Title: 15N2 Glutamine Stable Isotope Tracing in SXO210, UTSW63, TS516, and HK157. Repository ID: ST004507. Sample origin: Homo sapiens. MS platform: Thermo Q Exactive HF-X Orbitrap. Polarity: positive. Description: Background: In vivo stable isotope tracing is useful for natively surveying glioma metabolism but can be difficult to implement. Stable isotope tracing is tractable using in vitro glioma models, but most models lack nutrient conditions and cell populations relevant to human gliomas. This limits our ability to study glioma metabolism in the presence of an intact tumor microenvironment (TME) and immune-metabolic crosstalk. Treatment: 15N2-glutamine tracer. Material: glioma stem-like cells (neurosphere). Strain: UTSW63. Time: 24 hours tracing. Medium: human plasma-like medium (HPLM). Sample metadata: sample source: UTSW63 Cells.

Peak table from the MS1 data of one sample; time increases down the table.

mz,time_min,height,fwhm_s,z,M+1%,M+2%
208.117,7.26,1.1e5,14,-,-,-
189.073,7.26,7.3e4,16,-,-,-
166.053,7.26,6.4e4,5,-,-,-
96.044,7.26,6.4e4,16,-,-,-
139.914,7.28,4.8e4,6,-,-,-
175.107,7.30,8.6e4,7,-,-,-
338.883,7.30,4.9e4,6,-,-,-
247.139,7.30,4.1e4,5,-,-,-
199.014,7.30,3.6e4,6,-,-,-
239.105,7.30,2.7e4,6,-,-,-
314.146,7.30,2.4e4,5,-,-,-
160.107,7.32,3.4e5,12,-,-,-
219.026,7.32,1.5e5,8,-,-,-
98.918,7.32,1.2e5,9,-,-,-
237.107,7.32,9.4e4,5,-,-,-
248.034,7.32,7.2e4,14,-,-,-
320.872,7.32,6.5e4,28,-,-,-
304.898,7.32,6.1e4,7,-,-,-
76.039,7.32,5.2e4,16,-,-,-
96.921,7.34,4.4e5,12,-,-,-
112.895,7.34,3.9e5,12,-,-,-
147.022,7.34,3.6e5,7,-,-,-
82.945,7.34,1.5e5,13,-,-,-
101.016,7.34,9.3e4,6,-,-,-
307.025,7.34,7.6e4,6,-,-,-
322.998,7.34,5.7e4,9,-,-,-
134.117,7.34,5.1e4,15,-,-,-
113.129,7.34,4.9e4,7,-,-,-
376.896,7.34,3.2e4,6,-,-,-
203.052,7.36,4.3e5,7,-,-,-
80.948,7.36,4.3e5,13,-,-,-
187.071,7.36,1.7e5,6,-,-,-
193.001,7.36,8.9e4,19,-,-,-
130.159,7.36,5.6e4,5,-,-,-
149.956,7.36,5.0e4,7,-,-,-
172.152,7.36,4.9e4,8,-,-,-
100.075,7.36,4.7e4,7,-,-,-
118.065,7.36,3.1e4,5,-,-,-
202.037,7.38,2.4e5,5,-,-,-
114.892,7.38,1.1e5,9,-,-,-
